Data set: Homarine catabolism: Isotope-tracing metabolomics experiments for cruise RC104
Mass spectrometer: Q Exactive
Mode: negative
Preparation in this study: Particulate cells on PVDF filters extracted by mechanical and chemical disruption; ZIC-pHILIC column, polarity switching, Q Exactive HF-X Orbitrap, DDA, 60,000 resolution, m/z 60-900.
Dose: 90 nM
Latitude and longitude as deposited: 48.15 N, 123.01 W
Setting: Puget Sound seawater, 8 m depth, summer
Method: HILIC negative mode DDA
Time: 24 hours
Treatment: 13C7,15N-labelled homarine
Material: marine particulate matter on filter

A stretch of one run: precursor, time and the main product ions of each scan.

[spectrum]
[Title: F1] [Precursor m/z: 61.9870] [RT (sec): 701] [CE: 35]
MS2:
61.9871   100
61.9951   15

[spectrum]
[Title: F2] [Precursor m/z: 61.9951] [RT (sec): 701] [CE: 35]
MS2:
61.9871   100
61.9951   15

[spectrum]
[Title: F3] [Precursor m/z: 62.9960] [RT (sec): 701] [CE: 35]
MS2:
62.9961   100

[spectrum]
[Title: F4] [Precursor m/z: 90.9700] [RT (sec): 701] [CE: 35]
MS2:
50.0024   2
59.9661   1
73.0002   1
74.9895   11
90.9701   100

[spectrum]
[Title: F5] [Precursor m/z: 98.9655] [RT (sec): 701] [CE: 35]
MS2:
54.3704   88
64.5066   89
72.2993   100
96.6525   99
96.9760   98

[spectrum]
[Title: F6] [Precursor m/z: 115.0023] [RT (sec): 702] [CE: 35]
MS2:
71.0126   100
71.0490   2
74.9925   5
115.0023   7

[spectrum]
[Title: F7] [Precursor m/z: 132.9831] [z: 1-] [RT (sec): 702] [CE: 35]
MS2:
65.0132   2
74.9925   8
91.0288   2
93.0000   5
106.0397   1
132.9832   100

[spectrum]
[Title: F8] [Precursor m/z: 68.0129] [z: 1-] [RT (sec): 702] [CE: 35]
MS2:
50.0024   39
50.4021   1
56.9582   1
65.9973   3
68.0129   100

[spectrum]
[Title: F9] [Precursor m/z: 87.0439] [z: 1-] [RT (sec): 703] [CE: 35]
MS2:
53.3359   5
57.0385   5
57.3483   4
64.4273   5
70.2777   4
72.2796   5
72.3221   5
75.4948   6
87.0439   100

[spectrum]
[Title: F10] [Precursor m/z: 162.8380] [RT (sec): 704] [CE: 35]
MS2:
56.9945   17
65.0132   7
65.9972   6
74.9924   15
82.0398   25
95.0602   8
120.0556   9
121.0508   100
122.9664   7
135.0444   9
136.0505   16
147.0293   7

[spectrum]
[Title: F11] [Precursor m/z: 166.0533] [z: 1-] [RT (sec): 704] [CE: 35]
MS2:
74.9926   1
78.9118   1
78.9805   1
79.9561   44
80.9157   1
80.9638   4
90.0086   1
121.0282   2
121.9978   1
122.0316   11
124.0867   1
150.0081   1
166.0534   100

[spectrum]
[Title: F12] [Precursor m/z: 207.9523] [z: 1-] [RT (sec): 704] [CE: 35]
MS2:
74.0819   2
74.9926   8
79.1129   2
120.9535   2
133.9840   7
139.0243   2
168.0271   3
181.0521   2
200.9433   2
207.9526   100
